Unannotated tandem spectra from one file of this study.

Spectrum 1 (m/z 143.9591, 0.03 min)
<peaks>
84.0809 (2)
84.9598 (14)
89.9399 (3)
90.9477 (6)
97.9688 (5)
102.1278 (3)
111.9684 (2)
113.9638 (35)
116.9719 (3)
122.0193 (3)
125.9863 (7)
128.9508 (4)
130.9665 (6)
131.9743 (3)
139.9635 (7)
140.9515 (4)
140.9619 (3)
141.9587 (100)
143.9591 (3)
</peaks>

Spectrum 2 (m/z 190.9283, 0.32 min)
<peaks>
190.9284 (100)
</peaks>

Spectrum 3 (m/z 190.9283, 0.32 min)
<peaks>
85.0293 (22)
87.0086 (33)
102.9488 (90)
103.9203 (24)
111.0088 (100)
146.9387 (60)
</peaks>

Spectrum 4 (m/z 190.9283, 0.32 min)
<peaks>
87.0087 (32)
102.9489 (96)
111.0088 (100)
146.9386 (59)
</peaks>

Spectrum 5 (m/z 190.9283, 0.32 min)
<peaks>
102.9489 (100)
103.9203 (22)
146.9387 (58)
</peaks>

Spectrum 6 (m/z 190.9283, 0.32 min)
<peaks>
102.9488 (100)
146.9385 (62)
</peaks>

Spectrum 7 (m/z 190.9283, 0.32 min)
<peaks>
102.9488 (100)
146.9385 (59)
</peaks>

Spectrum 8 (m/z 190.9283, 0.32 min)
<peaks>
85.0294 (21)
87.0087 (32)
102.9488 (80)
103.9202 (19)
111.0088 (100)
146.9385 (51)
</peaks>

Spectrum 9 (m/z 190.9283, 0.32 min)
<peaks>
87.0085 (31)
102.9487 (82)
111.0087 (100)
146.9385 (50)
</peaks>

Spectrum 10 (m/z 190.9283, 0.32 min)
<peaks>
102.9487 (100)
103.9201 (25)
146.9383 (62)
</peaks>

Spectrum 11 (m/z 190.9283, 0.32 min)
<peaks>
102.9489 (100)
103.9202 (25)
146.9386 (57)
</peaks>

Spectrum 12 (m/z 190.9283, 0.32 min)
<peaks>
102.9487 (100)
146.9384 (63)
</peaks>
